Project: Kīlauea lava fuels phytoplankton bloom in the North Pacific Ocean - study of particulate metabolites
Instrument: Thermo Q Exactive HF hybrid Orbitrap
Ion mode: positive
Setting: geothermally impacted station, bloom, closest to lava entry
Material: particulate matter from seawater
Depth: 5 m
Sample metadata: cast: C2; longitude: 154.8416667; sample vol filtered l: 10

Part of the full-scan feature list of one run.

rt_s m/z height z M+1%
142 147.0996 4.4e6 - -
146 120.0238 1.2e6 - -
157 178.1339 1.5e6 1 11
168 388.2542 1.2e6 1 17
169 98.5125 1.2e6 - -
170 95.0496 2.8e6 - -
173 120.0238 1.2e6 1 2
177 158.0029 9.6e5 - -
179 120.0238 1.2e6 - -
185 196.0906 1.4e6 1 10
185 150.0851 1.3e6 1 8
188 120.0238 1.1e6 - -
218 432.2806 1.2e6 1 19
220 158.0029 1.0e6 - -
225 199.9880 9.9e5 - -
231 199.9879 9.7e5 - -
233 95.0496 1.3e6 - -
236 170.1175 1.2e6 1 11
238 199.9879 1.0e6 - -
239 158.0029 1.0e6 - -
241 199.9880 1.0e6 - -
248 95.0496 1.4e6 - -
249 476.3067 1.2e6 1 21
252 158.0028 1.1e6 1 5
255 383.1529 4.2e6 1 15
256 199.9879 1.1e6 - -
256 158.0028 9.5e5 - -
257 95.0496 1.2e6 - -
258 121.9663 1.0e7 1 2
258 144.9820 2.5e8 1 4
258 103.9559 7.4e6 1 2
258 145.9792 1.8e6 - -
259 147.9772 9.2e5 - -
259 158.0028 1.1e6 1 4
266 199.9879 1.1e6 - -
267 567.3740 5.2e6 1 29
268 95.0496 1.0e6 - -
271 199.9879 1.0e6 - -
286 199.9879 1.1e6 - -
292 199.9878 1.0e6 - -
294 597.4210 1.5e6 1 33
295 199.9879 1.1e6 - -
297 182.1082 1.0e6 1 4
297 95.0496 9.0e5 - -
298 181.1018 6.3e6 1 10
298 134.0903 1.5e6 1 8
298 135.0965 1.0e6 1 14
300 199.9879 1.0e6 - -
302 199.9879 1.1e6 - -
313 199.9879 1.1e6 - -
376 143.0396 2.6e6 - -
386 200.1465 1.3e6 1 11
400 199.9879 9.9e5 - -
402 340.2595 9.8e5 2 36
434 199.9879 1.0e6 - -
434 164.0668 1.4e6 - -
434 118.0654 3.2e6 - -
439 97.9918 3.7e6 - -
446 199.9879 9.5e5 - -
450 182.9851 2.4e6 1 6
450 111.0205 1.4e6 - -
451 149.0233 1.1e6 1 8
458 246.2427 2.4e6 1 14
459 199.9879 9.8e5 - -
465 188.0617 2.0e6 2 18
471 167.0127 9.2e6 - -
473 199.9879 9.4e5 - -
476 255.1591 1.1e6 1 13
478 226.1801 4.2e6 1 13
478 244.1908 3.4e6 1 14
488 118.0654 2.9e6 - -
499 182.1360 1.1e6 - -
503 182.1360 9.9e5 - -
517 311.1850 1.4e7 1 18
517 356.2429 1.0e6 1 20
523 111.0205 9.7e5 - -
525 111.0205 9.8e5 - -
533 274.2740 9.8e5 1 17
537 111.0205 1.0e6 - -
539 314.1848 1.7e6 1 24
544 111.0394 4.5e6 - -
544 274.2737 6.3e7 1 18
544 208.0393 3.3e6 - -
544 145.0352 2.0e6 1 5
546 230.2478 2.4e6 1 14
547 111.0205 1.1e6 - -
554 295.1903 2.4e6 1 17
555 290.2689 9.8e5 1 16
555 111.0205 1.0e6 - -
558 111.0205 1.0e6 - -
561 111.0205 1.1e6 - -
562 272.2584 9.1e5 1 16
563 102.0342 2.3e7 - -
566 111.0205 1.1e6 - -
567 194.1176 1.4e6 - -
569 139.0178 1.1e7 - -
570 288.2896 1.5e6 1 15
571 239.1277 1.1e6 1 16
572 111.0205 9.5e5 - -
575 111.0205 9.5e5 - -
576 415.2114 1.7e6 1 26
576 432.2381 1.2e6 1 25
578 288.2896 1.7e6 1 19
579 111.0205 1.2e6 - -
581 196.0168 1.8e6 - -
582 172.9563 1.2e6 - -
587 102.5359 2.1e6 - -
588 111.0205 1.1e6 - -
591 154.9901 9.6e6 - -
591 111.0205 1.1e6 - -
591 172.9563 1.1e6 - -
597 110.0203 1.6e7 - -
597 110.5220 1.5e6 - -
597 111.0205 1.1e6 - -
597 109.0227 1.0e6 - -
606 111.0205 1.0e6 - -
607 111.0205 9.2e5 - -
609 180.0444 2.6e6 - -
609 302.3052 1.4e6 1 17
615 277.1798 1.1e6 1 20
624 111.0205 9.3e5 - -
640 173.0301 1.1e6 - -
655 123.0489 1.7e6 - -
658 313.1434 2.3e6 1 20
658 149.0233 1.4e6 1 8
662 111.0205 1.0e6 - -
679 122.5473 1.4e7 - -
703 270.2791 9.6e5 1 18
715 425.2873 1.0e6 1 23
727 111.0205 9.9e5 - -
728 94.0456 2.2e6 - -
728 111.0205 1.8e6 - -
728 213.9829 1.8e6 1 6
728 131.5336 1.2e6 - -
733 198.0105 2.3e6 - -
782 111.0205 1.3e6 - -
783 111.0205 1.0e6 - -
851 118.0653 4.4e6 1 8
866 537.5357 1.7e6 1 36
887 565.5669 1.3e6 1 39
894 663.4541 1.3e6 1 47
1077 145.9855 9.4e5 - -
